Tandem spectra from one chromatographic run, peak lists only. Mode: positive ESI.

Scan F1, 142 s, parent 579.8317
{133.0854, 559}; {144.0776, 211}; {161.1310, 304}; {177.1118, 417}; {255.2122, 1000}; {256.2146, 194}; {273.2182, 165}; {435.2779, 234}; {560.3914, 650}; {561.3950, 258}

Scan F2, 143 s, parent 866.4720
{253.1959, 1000}; {850.5021, 791}

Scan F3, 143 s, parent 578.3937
{114.0884, 275}; {133.0845, 350}; {159.1142, 173}; {161.1305, 379}; {177.1104, 215}; {255.2096, 1000}; {435.2695, 243}; {560.3949, 579}; {561.4011, 177}; {576.3860, 350}

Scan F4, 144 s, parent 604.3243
{89.0576, 174}; {133.0843, 1000}; {144.0758, 337}; {177.1112, 769}; {221.1363, 269}; {262.1280, 187}; {283.1749, 169}; {601.3309, 706}; {601.8337, 489}; {602.3257, 325}

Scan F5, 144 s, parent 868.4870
{866.4907, 1000}

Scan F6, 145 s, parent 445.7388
{98.0941, 63}; {129.0549, 35}; {398.3412, 1000}; {399.3453, 294}; {400.3504, 40}

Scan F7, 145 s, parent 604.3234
{89.0573, 432}; {102.0682, 127}; {133.0840, 1000}; {134.0868, 93}; {146.0919, 102}; {177.1113, 678}; {221.1404, 220}; {398.3436, 504}; {399.3384, 147}; {560.3919, 89}

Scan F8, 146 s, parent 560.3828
{558.3792, 1000}

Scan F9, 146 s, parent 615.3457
{89.0588, 252}; {133.0847, 1000}; {144.0739, 75}; {177.1116, 801}; {178.1165, 123}; {221.1394, 218}; {243.1206, 122}; {283.1748, 136}; {331.1768, 86}; {551.3095, 84}

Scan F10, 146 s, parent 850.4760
{850.4958, 1000}

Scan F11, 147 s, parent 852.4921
{850.4968, 1000}

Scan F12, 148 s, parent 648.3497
{89.0581, 198}; {133.0843, 1000}; {144.0760, 232}; {166.0885, 383}; {177.1112, 504}; {188.1005, 168}; {221.1415, 183}; {645.3528, 322}; {645.8594, 343}; {646.3592, 196}

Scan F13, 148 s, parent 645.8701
{89.0578, 362}; {133.0842, 1000}; {144.0771, 167}; {166.0893, 132}; {177.1117, 843}; {188.1018, 109}; {199.0948, 95}; {221.1373, 337}; {283.1777, 120}; {644.0135, 110}

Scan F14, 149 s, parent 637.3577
{89.0585, 390}; {131.0688, 134}; {133.0854, 1000}; {166.0871, 94}; {177.1123, 527}; {178.1150, 91}; {199.0931, 110}; {221.1356, 372}; {283.1753, 89}; {602.0190, 92}

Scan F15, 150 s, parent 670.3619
{89.0582, 272}; {133.0845, 1000}; {144.0775, 479}; {166.0895, 376}; {177.1120, 797}; {188.1033, 315}; {221.1377, 305}; {667.3653, 632}; {667.8758, 460}; {668.3713, 287}

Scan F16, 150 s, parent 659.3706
{89.0579, 198}; {133.0846, 1000}; {134.0890, 72}; {144.0752, 108}; {177.1117, 519}; {178.1177, 53}; {188.1020, 62}; {221.1384, 235}; {283.1765, 97}; {287.1440, 49}

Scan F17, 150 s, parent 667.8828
{89.0581, 264}; {133.0853, 1000}; {144.0768, 270}; {166.0899, 195}; {175.0944, 111}; {177.1116, 772}; {188.1048, 190}; {221.1386, 304}; {309.1916, 91}; {667.8728, 288}

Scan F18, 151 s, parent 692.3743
{89.0596, 194}; {133.0850, 1000}; {144.0763, 683}; {166.0901, 428}; {177.1109, 758}; {188.1030, 560}; {221.1387, 282}; {689.3795, 754}; {689.8829, 733}; {690.3893, 391}

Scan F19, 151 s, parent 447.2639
{87.0442, 161}; {89.0583, 625}; {102.0651, 99}; {133.0841, 1000}; {161.1300, 98}; {177.1127, 287}; {178.1172, 125}; {324.1487, 112}; {430.3309, 777}; {431.3346, 314}

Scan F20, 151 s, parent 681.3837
{89.0579, 204}; {131.0690, 98}; {133.0844, 765}; {144.0755, 136}; {177.1110, 598}; {179.0708, 114}; {207.0644, 253}; {221.0806, 1000}; {221.1363, 189}; {222.0840, 96}

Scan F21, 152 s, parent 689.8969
{89.0586, 199}; {133.0852, 1000}; {144.0757, 361}; {166.0901, 223}; {177.1118, 588}; {188.1035, 217}; {210.1154, 110}; {221.1399, 218}; {265.1661, 71}; {283.1774, 94}

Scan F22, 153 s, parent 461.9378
{87.0433, 150}; {89.0581, 461}; {102.0664, 140}; {131.0702, 100}; {133.0841, 1000}; {134.0882, 104}; {177.1127, 330}; {221.1385, 123}; {239.1503, 65}; {288.1595, 49}

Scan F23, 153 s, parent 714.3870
{133.0847, 273}; {144.0760, 188}; {166.0897, 138}; {177.1117, 178}; {207.0650, 254}; {251.0911, 1000}; {252.0954, 144}; {711.3951, 200}; {711.8956, 123}; {712.4011, 123}

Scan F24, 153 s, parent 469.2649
{89.0583, 428}; {133.0845, 1000}; {177.1114, 704}; {199.0930, 140}; {221.1410, 125}; {305.1573, 149}; {349.1848, 204}; {393.2137, 371}; {435.2221, 127}; {437.2350, 240}

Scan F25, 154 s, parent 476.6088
{87.0426, 68}; {89.0575, 407}; {102.0666, 106}; {124.0792, 72}; {131.0682, 74}; {133.0848, 1000}; {134.0885, 114}; {177.1113, 477}; {221.1379, 62}; {251.0784, 66}

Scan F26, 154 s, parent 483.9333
{89.0586, 334}; {102.0661, 212}; {133.0853, 1000}; {177.1117, 642}; {221.1380, 127}; {305.1561, 125}; {349.1843, 232}; {393.2102, 264}; {437.2332, 239}; {481.2614, 252}

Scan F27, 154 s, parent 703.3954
{89.0569, 188}; {133.0847, 1000}; {144.0770, 135}; {177.1115, 654}; {221.1391, 281}; {222.1374, 62}; {283.1765, 121}; {309.1883, 58}; {391.1932, 56}; {419.2208, 56}

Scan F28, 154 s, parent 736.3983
{133.0849, 1000}; {144.0766, 658}; {166.0900, 505}; {177.1109, 713}; {188.1043, 302}; {210.1164, 215}; {221.1375, 208}; {733.4072, 683}; {733.9062, 453}; {734.4183, 327}

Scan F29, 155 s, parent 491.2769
{87.0425, 84}; {89.0585, 430}; {102.0660, 126}; {131.0695, 77}; {133.0846, 1000}; {139.0511, 81}; {177.1124, 574}; {221.1377, 116}; {233.0692, 110}; {474.3595, 75}

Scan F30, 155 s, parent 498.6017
{89.0579, 272}; {102.0660, 210}; {133.0846, 1000}; {177.1115, 662}; {221.1385, 186}; {349.1823, 169}; {393.2085, 211}; {437.2396, 181}; {481.2632, 206}; {498.6061, 161}

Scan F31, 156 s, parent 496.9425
{89.0586, 299}; {102.0664, 147}; {124.0806, 160}; {133.0847, 1000}; {177.1110, 577}; {221.1381, 143}; {349.1835, 156}; {393.2091, 187}; {437.2345, 167}; {481.2608, 231}

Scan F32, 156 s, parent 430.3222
{100.0754, 152}; {128.0685, 1000}; {129.0745, 107}; {140.1079, 92}; {156.1010, 114}; {161.1319, 206}; {255.2088, 167}; {273.2207, 195}; {274.2250, 83}; {412.3205, 90}

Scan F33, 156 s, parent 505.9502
{89.0580, 373}; {102.0675, 142}; {133.0846, 1000}; {144.0759, 71}; {177.1113, 545}; {196.0859, 85}; {221.1379, 132}; {251.0811, 71}; {277.0954, 67}; {481.2623, 78}

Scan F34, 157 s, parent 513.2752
{89.0578, 276}; {102.0661, 189}; {133.0848, 1000}; {144.0765, 174}; {177.1119, 616}; {221.1373, 174}; {437.2367, 189}; {481.2638, 209}; {511.6110, 194}; {513.2819, 375}

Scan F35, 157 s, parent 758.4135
{89.0579, 228}; {102.0673, 97}; {124.0794, 115}; {133.0847, 1000}; {144.0757, 104}; {146.0926, 85}; {155.0973, 107}; {177.1113, 540}; {221.1380, 142}; {755.4236, 83}

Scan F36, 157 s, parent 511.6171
{89.0579, 406}; {102.0661, 277}; {124.0799, 158}; {133.0849, 1000}; {146.0933, 191}; {177.1115, 748}; {221.1381, 179}; {349.1839, 151}; {393.2088, 215}; {437.2345, 192}

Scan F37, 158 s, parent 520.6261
{89.0585, 376}; {102.0674, 162}; {124.0796, 109}; {133.0849, 1000}; {144.0749, 119}; {174.0716, 107}; {177.1110, 575}; {221.1378, 136}; {283.1755, 78}; {481.2645, 62}

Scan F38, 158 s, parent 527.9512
{89.0574, 298}; {102.0661, 230}; {133.0847, 1000}; {144.0771, 202}; {177.1116, 546}; {437.2348, 172}; {525.2889, 175}; {525.9518, 272}; {526.2892, 278}; {527.9572, 522}

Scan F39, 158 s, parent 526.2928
{89.0587, 199}; {102.0669, 208}; {124.0794, 178}; {133.0849, 1000}; {144.0759, 180}; {177.1113, 562}; {349.1825, 142}; {437.2375, 159}; {481.2625, 158}; {526.2881, 210}

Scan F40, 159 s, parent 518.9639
{87.0425, 88}; {89.0581, 345}; {102.0660, 195}; {115.0748, 65}; {124.0802, 73}; {131.0683, 62}; {133.0851, 1000}; {134.0885, 64}; {177.1113, 535}; {221.1378, 109}

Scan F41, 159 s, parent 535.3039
{87.0423, 99}; {89.0581, 354}; {102.0666, 235}; {124.0792, 70}; {133.0847, 1000}; {134.0890, 69}; {144.0763, 88}; {177.1118, 529}; {221.1383, 132}; {302.9905, 68}

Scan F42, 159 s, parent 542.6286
{89.0580, 252}; {102.0659, 202}; {124.0797, 188}; {133.0848, 1000}; {144.0761, 200}; {156.0757, 206}; {177.1115, 655}; {540.6296, 204}; {540.9632, 235}; {542.6339, 729}

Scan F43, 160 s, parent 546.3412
{110.0700, 262}; {133.0850, 497}; {156.0760, 1000}; {177.1118, 379}; {337.2544, 139}; {492.3225, 480}; {493.3260, 153}; {510.3331, 448}; {511.3362, 148}; {528.3447, 358}

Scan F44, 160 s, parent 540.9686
{89.0581, 274}; {102.0666, 196}; {124.0785, 144}; {133.0849, 1000}; {177.1120, 587}; {221.1383, 172}; {393.2092, 159}; {437.2374, 128}; {481.2597, 131}; {525.2874, 140}

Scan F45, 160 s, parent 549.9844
{87.0425, 75}; {89.0582, 274}; {102.0659, 254}; {117.0906, 70}; {124.0794, 137}; {133.0851, 1000}; {144.0768, 86}; {156.0762, 73}; {177.1117, 468}; {221.1380, 114}

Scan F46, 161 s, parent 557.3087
{89.0580, 213}; {102.0659, 229}; {124.0796, 226}; {133.0846, 1000}; {144.0762, 198}; {177.1117, 593}; {221.1378, 158}; {555.3052, 191}; {555.6388, 180}; {557.3099, 778}

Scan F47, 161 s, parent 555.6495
{89.0582, 254}; {102.0657, 143}; {124.0807, 153}; {133.0850, 1000}; {144.0773, 208}; {146.0935, 129}; {177.1116, 631}; {221.1385, 198}; {393.2118, 123}; {525.2875, 126}

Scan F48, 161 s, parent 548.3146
{87.0412, 101}; {89.0581, 330}; {102.0656, 152}; {124.0797, 111}; {131.0696, 106}; {133.0847, 1000}; {156.0749, 142}; {177.1120, 448}; {221.1384, 113}; {546.3551, 86}

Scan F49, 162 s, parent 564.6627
{89.0580, 381}; {102.0660, 267}; {124.0799, 120}; {131.0682, 63}; {133.0847, 1000}; {134.0893, 95}; {144.0761, 88}; {166.0888, 73}; {177.1118, 461}; {221.1386, 118}

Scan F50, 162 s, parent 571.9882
{89.0580, 230}; {102.0667, 223}; {124.0805, 186}; {133.0847, 1000}; {144.0764, 275}; {166.0894, 165}; {177.1115, 648}; {569.9788, 188}; {570.3152, 213}; {571.9857, 640}

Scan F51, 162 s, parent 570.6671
{89.0580, 335}; {102.0668, 232}; {124.0792, 153}; {133.0847, 1000}; {144.0762, 232}; {146.0936, 157}; {177.1124, 610}; {221.1382, 144}; {393.2097, 116}; {437.2371, 129}

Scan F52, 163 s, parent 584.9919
{89.0589, 236}; {102.0668, 207}; {124.0796, 163}; {133.0849, 1000}; {144.0760, 346}; {166.0906, 244}; {177.1118, 658}; {188.1037, 224}; {221.1383, 225}; {584.9880, 498}

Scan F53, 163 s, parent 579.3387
{87.0423, 118}; {89.0584, 404}; {102.0665, 182}; {124.0792, 90}; {131.0691, 73}; {133.0848, 1000}; {134.0883, 61}; {144.0755, 68}; {177.1124, 495}; {221.1401, 85}

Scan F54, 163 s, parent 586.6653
{89.0582, 268}; {102.0660, 187}; {124.0794, 138}; {133.0852, 1000}; {144.0752, 241}; {177.1115, 647}; {188.1035, 148}; {221.1366, 215}; {584.6533, 143}; {586.6615, 536}

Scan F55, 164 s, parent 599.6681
{89.0581, 202}; {102.0666, 188}; {124.0795, 137}; {133.0849, 1000}; {144.0767, 301}; {166.0896, 212}; {177.1120, 583}; {188.1039, 168}; {221.1386, 239}; {599.6633, 275}

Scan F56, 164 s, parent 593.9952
{89.0578, 283}; {102.0665, 254}; {124.0803, 124}; {131.0692, 74}; {133.0848, 1000}; {144.0770, 74}; {146.0924, 72}; {177.1118, 547}; {188.1022, 72}; {221.1365, 117}

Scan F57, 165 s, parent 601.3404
{89.0582, 285}; {102.0665, 158}; {124.0799, 141}; {133.0848, 1000}; {144.0759, 188}; {166.0905, 128}; {177.1115, 620}; {188.1027, 126}; {221.1388, 140}; {601.3370, 423}

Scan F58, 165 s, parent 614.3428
{89.0581, 196}; {102.0664, 193}; {124.0795, 191}; {133.0847, 1000}; {144.0766, 365}; {166.0891, 250}; {177.1116, 643}; {188.1035, 228}; {221.1386, 275}; {614.3405, 286}

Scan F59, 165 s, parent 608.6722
{87.0426, 86}; {89.0578, 296}; {102.0668, 162}; {124.0803, 90}; {131.0690, 77}; {133.0845, 1000}; {144.0762, 96}; {177.1118, 452}; {221.1388, 156}; {283.1745, 73}

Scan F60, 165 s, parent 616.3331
{89.0587, 203}; {102.0657, 179}; {124.0790, 209}; {133.0847, 1000}; {144.0776, 258}; {166.0900, 183}; {177.1115, 587}; {188.1029, 160}; {221.1381, 196}; {437.2336, 137}

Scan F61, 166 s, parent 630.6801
{89.0581, 265}; {124.0795, 163}; {133.0848, 1000}; {144.0768, 302}; {166.0879, 213}; {177.1115, 623}; {188.1027, 302}; {221.1380, 206}; {628.6817, 170}; {630.6860, 965}

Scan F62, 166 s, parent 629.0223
{89.0584, 196}; {133.0850, 1000}; {144.0764, 221}; {146.0933, 141}; {166.0896, 208}; {177.1115, 741}; {188.1035, 238}; {221.1371, 259}; {525.2880, 108}; {569.3126, 130}

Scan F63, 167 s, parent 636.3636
{89.0587, 250}; {102.0646, 117}; {124.0807, 88}; {133.0844, 1000}; {144.0767, 90}; {166.0898, 106}; {177.1120, 839}; {188.1019, 117}; {221.1390, 228}; {283.1741, 103}

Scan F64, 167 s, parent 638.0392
{89.0591, 249}; {102.0670, 168}; {113.0579, 53}; {124.0768, 60}; {133.0843, 1000}; {134.0889, 65}; {144.0768, 82}; {177.1107, 486}; {221.1376, 127}; {602.0236, 59}

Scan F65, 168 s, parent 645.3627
{89.0561, 115}; {113.0601, 85}; {133.0844, 1000}; {144.0779, 89}; {177.1117, 576}; {188.1006, 118}; {221.1367, 138}; {283.1767, 122}; {525.2827, 85}; {645.3622, 96}

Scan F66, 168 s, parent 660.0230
{89.0578, 185}; {133.0850, 970}; {144.0743, 204}; {166.0885, 278}; {177.1116, 1000}; {188.1050, 238}; {221.1378, 299}; {232.1292, 155}; {437.2329, 175}; {657.3685, 159}

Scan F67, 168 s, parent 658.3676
{89.0566, 139}; {133.0844, 1000}; {144.0756, 243}; {146.0927, 130}; {166.0891, 328}; {177.1125, 823}; {188.1028, 161}; {210.1162, 148}; {221.1364, 355}; {569.3115, 135}

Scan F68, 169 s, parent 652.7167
{89.0587, 268}; {102.0663, 146}; {133.0845, 1000}; {134.0890, 126}; {144.0742, 89}; {166.0924, 75}; {177.0549, 78}; {177.1130, 564}; {188.0985, 76}; {221.1371, 265}

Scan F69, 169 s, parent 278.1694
{86.0948, 472}; {112.0756, 827}; {123.0425, 586}; {131.0478, 308}; {147.0799, 206}; {149.0582, 615}; {150.0627, 189}; {168.1374, 1000}; {169.1442, 195}; {193.0859, 205}

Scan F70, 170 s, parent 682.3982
{87.0434, 91}; {89.0589, 347}; {131.0610, 76}; {133.0845, 1000}; {177.1097, 503}; {178.1164, 90}; {179.0634, 131}; {221.1415, 92}; {269.1277, 89}; {283.1706, 84}

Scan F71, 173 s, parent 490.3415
{135.0781, 275}; {147.1167, 188}; {161.1309, 345}; {190.9527, 290}; {255.2127, 347}; {273.2205, 1000}; {412.3205, 284}; {443.1375, 245}; {444.1447, 173}; {472.3466, 250}

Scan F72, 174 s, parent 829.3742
{120.0800, 40}; {146.0594, 83}; {250.1545, 1000}; {251.1578, 171}; {293.1294, 66}; {309.1235, 54}; {310.1916, 54}; {338.1881, 178}; {356.1943, 99}; {723.3516, 43}

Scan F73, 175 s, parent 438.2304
{126.0888, 167}; {130.0644, 1000}; {131.0647, 119}; {145.0277, 36}; {166.0882, 52}; {290.0943, 42}; {291.1698, 117}; {292.1725, 39}; {309.1938, 42}; {339.2211, 57}

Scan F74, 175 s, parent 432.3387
{112.0726, 118}; {139.0384, 51}; {161.1312, 115}; {273.2178, 72}; {398.3396, 83}; {399.3488, 37}; {414.3369, 1000}; {415.3401, 329}; {416.3481, 226}; {417.3557, 48}

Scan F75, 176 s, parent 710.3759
{293.1292, 277}; {458.2132, 178}; {459.2134, 204}; {460.2271, 255}; {511.2692, 135}; {512.2769, 97}; {584.3005, 175}; {585.3088, 1000}; {586.3159, 374}; {708.3687, 316}

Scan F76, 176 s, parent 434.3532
{161.1301, 206}; {215.1815, 107}; {255.2108, 157}; {273.2184, 119}; {398.3406, 270}; {399.3429, 117}; {414.3386, 892}; {415.3414, 322}; {416.3532, 1000}; {417.3504, 186}

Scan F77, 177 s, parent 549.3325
{166.0869, 60}; {299.1732, 220}; {300.1820, 161}; {301.1917, 1000}; {302.1939, 206}; {424.2603, 786}; {425.2613, 239}; {426.2750, 795}; {427.2776, 165}; {428.2819, 31}

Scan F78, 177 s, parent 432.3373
{112.0751, 165}; {124.1145, 23}; {161.1312, 70}; {163.1102, 27}; {255.2094, 45}; {273.2200, 47}; {274.2249, 30}; {414.3366, 1000}; {415.3394, 321}; {416.3494, 52}

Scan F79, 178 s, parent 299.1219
{105.0678, 176}; {107.0475, 1000}; {133.0633, 771}; {145.0632, 368}; {146.0692, 67}; {155.0594, 56}; {159.0811, 131}; {245.0970, 114}; {248.0852, 67}; {263.1103, 94}

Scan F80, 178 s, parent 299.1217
{103.0526, 76}; {105.0694, 126}; {107.0470, 1000}; {108.0508, 140}; {133.0634, 850}; {145.0652, 464}; {155.0576, 89}; {159.0823, 150}; {245.0962, 80}; {248.0818, 131}

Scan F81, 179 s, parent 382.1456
{134.0449, 22}; {182.0489, 1000}; {183.0501, 86}; {184.0450, 27}; {194.0493, 273}; {250.1118, 507}; {251.1142, 70}

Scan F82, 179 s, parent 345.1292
{105.0340, 28}; {165.0699, 360}; {166.0767, 557}; {167.0814, 48}; {193.0764, 94}; {201.0464, 1000}; {202.0502, 165}; {203.0429, 258}; {212.0903, 38}; {223.1223, 26}

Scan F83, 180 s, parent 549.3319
{299.1755, 487}; {300.1828, 1000}; {301.1864, 200}; {302.1896, 21}; {424.2596, 99}; {425.2672, 173}; {426.2722, 49}

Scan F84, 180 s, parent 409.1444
{165.0096, 224}; {170.0600, 431}; {178.0412, 203}; {206.0370, 1000}; {208.0341, 232}; {208.0607, 918}; {220.0518, 634}; {238.0628, 473}; {260.0474, 322}; {334.0851, 457}

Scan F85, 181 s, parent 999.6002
{187.1481, 445}; {201.1634, 431}; {235.1323, 486}; {391.2990, 445}; {435.2925, 267}; {437.3054, 1000}; {438.3070, 367}; {453.3019, 340}; {455.3154, 489}; {481.2959, 384}

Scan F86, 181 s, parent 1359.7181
{187.1481, 251}; {201.1637, 247}; {203.1790, 254}; {235.1333, 393}; {391.3007, 285}; {437.3048, 1000}; {438.3089, 314}; {453.3009, 321}; {455.3163, 594}; {481.2961, 289}

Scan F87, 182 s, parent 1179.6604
{391.3000, 450}; {409.3096, 312}; {419.2950, 312}; {435.2886, 300}; {437.3044, 1000}; {438.3089, 331}; {453.3009, 600}; {455.3159, 986}; {471.3125, 320}; {481.2944, 626}

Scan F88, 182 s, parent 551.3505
{126.0892, 28}; {299.1757, 420}; {300.1830, 854}; {301.1903, 776}; {302.1933, 147}; {424.2631, 53}; {425.2659, 96}; {426.2756, 1000}; {427.2794, 273}; {549.3452, 120}

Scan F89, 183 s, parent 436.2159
{105.0693, 56}; {130.0647, 537}; {144.0437, 1000}; {166.0871, 116}; {194.0841, 71}; {287.0881, 61}; {291.1700, 92}; {311.1405, 83}; {417.3504, 72}; {433.3485, 79}

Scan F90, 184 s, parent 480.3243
{95.0854, 91}; {107.0831, 116}; {161.1312, 250}; {165.0583, 112}; {289.2143, 92}; {315.2229, 89}; {330.2430, 95}; {348.2537, 1000}; {349.2566, 255}; {477.2201, 86}

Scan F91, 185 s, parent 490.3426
{161.1326, 333}; {255.2100, 316}; {273.2220, 675}; {274.2245, 132}; {383.2946, 346}; {412.3219, 305}; {413.3308, 104}; {430.3325, 1000}; {431.3387, 223}; {472.3422, 161}

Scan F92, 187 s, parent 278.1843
{105.0682, 368}; {117.0685, 446}; {178.0772, 351}; {179.0849, 339}; {191.0849, 1000}; {203.0852, 378}; {204.0925, 352}; {205.1011, 551}; {218.1085, 643}; {233.1326, 525}

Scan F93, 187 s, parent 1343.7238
{155.0690, 325}; {391.2950, 349}; {419.2957, 419}; {437.3033, 1000}; {438.3091, 275}; {439.3173, 385}; {455.3163, 954}; {456.3234, 339}; {465.2981, 270}; {483.3146, 406}

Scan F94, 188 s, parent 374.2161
{220.0975, 135}; {221.1068, 141}; {222.1099, 97}; {235.1213, 629}; {236.1240, 91}; {249.1393, 486}; {250.1461, 1000}; {251.1509, 138}; {252.1595, 48}; {288.9393, 66}

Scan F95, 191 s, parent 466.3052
{158.0810, 396}; {199.1471, 306}; {209.1344, 396}; {213.1639, 532}; {227.1425, 449}; {227.1794, 300}; {319.2410, 745}; {337.2509, 1000}; {412.2841, 699}; {413.2917, 492}

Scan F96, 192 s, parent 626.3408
{339.2664, 44}; {414.2968, 56}; {477.9911, 51}; {478.9940, 49}; {540.0054, 37}; {541.0128, 148}; {559.0217, 61}; {622.0312, 65}; {623.0313, 1000}; {624.0338, 298}

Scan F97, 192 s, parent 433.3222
{107.0845, 77}; {112.0758, 186}; {159.1133, 77}; {161.1312, 119}; {213.1644, 84}; {255.2158, 152}; {273.2215, 166}; {414.3369, 1000}; {415.3351, 513}; {416.3444, 111}

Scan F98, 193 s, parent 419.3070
{130.0639, 197}; {133.0996, 66}; {143.0861, 71}; {145.1000, 96}; {239.1800, 76}; {244.0956, 1000}; {245.0992, 111}; {251.1816, 143}; {289.1293, 430}; {290.1311, 123}

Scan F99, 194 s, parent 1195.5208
{145.0472, 83}; {155.0716, 143}; {163.0565, 85}; {295.1026, 233}; {325.1156, 105}; {331.2326, 91}; {427.2818, 105}; {445.2948, 1000}; {446.2997, 299}; {607.3475, 313}

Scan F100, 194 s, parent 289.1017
{107.0491, 99}; {151.0388, 347}; {187.0727, 485}; {188.0767, 109}; {199.0737, 94}; {199.1234, 122}; {202.1016, 89}; {216.1005, 199}; {244.0942, 1000}; {245.1025, 138}

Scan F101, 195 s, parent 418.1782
{130.0639, 278}; {131.0670, 38}; {243.0872, 27}; {244.0958, 1000}; {245.0969, 115}; {274.1046, 33}; {289.1288, 397}; {290.1317, 55}; {295.1440, 49}

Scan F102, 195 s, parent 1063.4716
{145.0487, 67}; {163.0600, 116}; {295.1023, 109}; {325.1143, 75}; {331.2263, 121}; {427.2840, 112}; {445.2949, 1000}; {446.2986, 258}; {607.3476, 123}; {608.3477, 42}

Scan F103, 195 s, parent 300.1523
{115.0542, 53}; {131.0484, 175}; {138.0902, 53}; {141.0681, 759}; {142.0707, 119}; {169.0639, 1000}; {170.0682, 110}; {187.0749, 143}; {197.0606, 295}; {215.0699, 297}

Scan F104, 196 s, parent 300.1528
{131.0488, 156}; {138.0909, 77}; {141.0697, 936}; {142.0720, 128}; {149.0582, 81}; {169.0643, 1000}; {170.0681, 120}; {187.0752, 222}; {197.0580, 235}; {215.0706, 276}

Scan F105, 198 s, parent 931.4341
{145.0490, 141}; {320.1868, 55}; {331.2245, 192}; {332.2396, 102}; {427.2846, 337}; {445.2218, 97}; {445.2951, 1000}; {446.2954, 144}; {447.2995, 74}; {480.2188, 52}

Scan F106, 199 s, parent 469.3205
{119.0850, 382}; {133.1008, 451}; {145.1011, 579}; {173.1308, 381}; {175.1493, 498}; {185.1326, 529}; {187.1482, 1000}; {199.1481, 958}; {201.1637, 875}; {405.3130, 571}

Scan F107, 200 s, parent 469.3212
{133.0998, 508}; {145.0992, 540}; {159.1170, 646}; {173.1318, 506}; {185.1318, 531}; {187.1491, 848}; {199.1475, 781}; {201.1635, 1000}; {213.1646, 588}; {405.3123, 532}

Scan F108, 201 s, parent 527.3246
{127.0390, 681}; {147.0799, 942}; {147.1181, 725}; {159.1197, 666}; {209.0774, 877}; {211.1423, 666}; {213.0387, 1000}; {221.1126, 927}; {273.2240, 674}; {420.1165, 899}

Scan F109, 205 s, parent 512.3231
{104.1054, 189}; {124.9992, 51}; {152.0437, 25}; {165.0940, 32}; {177.0861, 23}; {184.0721, 1000}; {185.0776, 121}; {311.2596, 38}; {494.3279, 64}; {512.3300, 76}

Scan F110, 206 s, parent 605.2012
{126.0872, 31}; {315.0510, 199}; {406.0959, 89}; {407.1000, 38}; {478.1151, 61}; {479.1189, 79}; {480.1274, 1000}; {481.1332, 216}; {482.1333, 69}; {603.1873, 46}

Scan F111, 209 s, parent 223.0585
{169.0318, 130}; {190.9999, 681}; {192.0008, 201}; {196.9770, 119}; {207.0322, 743}; {208.0341, 214}; {209.0106, 1000}; {210.0129, 204}; {211.0115, 119}; {214.9856, 94}

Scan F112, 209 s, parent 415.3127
{135.1156, 389}; {145.1000, 394}; {161.1325, 747}; {185.1318, 393}; {251.1805, 637}; {253.1929, 695}; {255.2104, 1000}; {273.2200, 910}; {379.2982, 385}; {398.3423, 864}

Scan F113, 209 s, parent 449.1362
{107.0821, 104}; {144.0899, 104}; {149.0929, 108}; {175.0130, 186}; {185.1271, 122}; {286.0265, 445}; {288.0114, 102}; {289.2175, 157}; {337.0281, 1000}; {393.0856, 410}

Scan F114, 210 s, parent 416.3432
{126.1257, 117}; {147.1156, 201}; {161.1316, 1000}; {162.1361, 126}; {255.2105, 753}; {256.2138, 148}; {273.2205, 889}; {274.2261, 190}; {398.3419, 793}; {399.3429, 253}

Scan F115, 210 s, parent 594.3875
{84.0785, 95}; {107.0836, 160}; {121.1006, 99}; {135.1148, 100}; {144.1005, 375}; {147.1163, 86}; {304.1397, 515}; {305.1405, 82}; {306.1552, 1000}; {307.1580, 167}

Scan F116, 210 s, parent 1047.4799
{145.0473, 58}; {163.0605, 88}; {295.1026, 92}; {315.2309, 141}; {325.1124, 83}; {411.2896, 115}; {429.3011, 1000}; {430.3018, 200}; {591.3522, 260}; {592.3496, 68}

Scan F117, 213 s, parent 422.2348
{108.0797, 51}; {130.0639, 1000}; {131.0665, 92}; {150.0900, 49}; {168.1012, 376}; {169.1045, 46}; {180.1016, 333}; {181.1043, 28}; {293.1871, 51}; {295.1432, 36}

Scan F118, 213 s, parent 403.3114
{145.1006, 492}; {159.1159, 402}; {161.1300, 288}; {171.1167, 281}; {173.1306, 356}; {199.1459, 336}; {385.3115, 1000}; {386.3132, 329}; {400.3575, 745}; {401.3584, 900}

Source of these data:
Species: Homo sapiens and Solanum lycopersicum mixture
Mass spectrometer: maXis
Study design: Benchmark dataset of defined mixtures of four extracts (NIST human serum, two human fecal samples, tomato seedling) at different ratios, run in triplicate. Three chromatographic conditions were run on a qTOF to test ordination methods.
Serum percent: 25
Extract: 70/30 methanol/water, SPE Oasis HLB
Material: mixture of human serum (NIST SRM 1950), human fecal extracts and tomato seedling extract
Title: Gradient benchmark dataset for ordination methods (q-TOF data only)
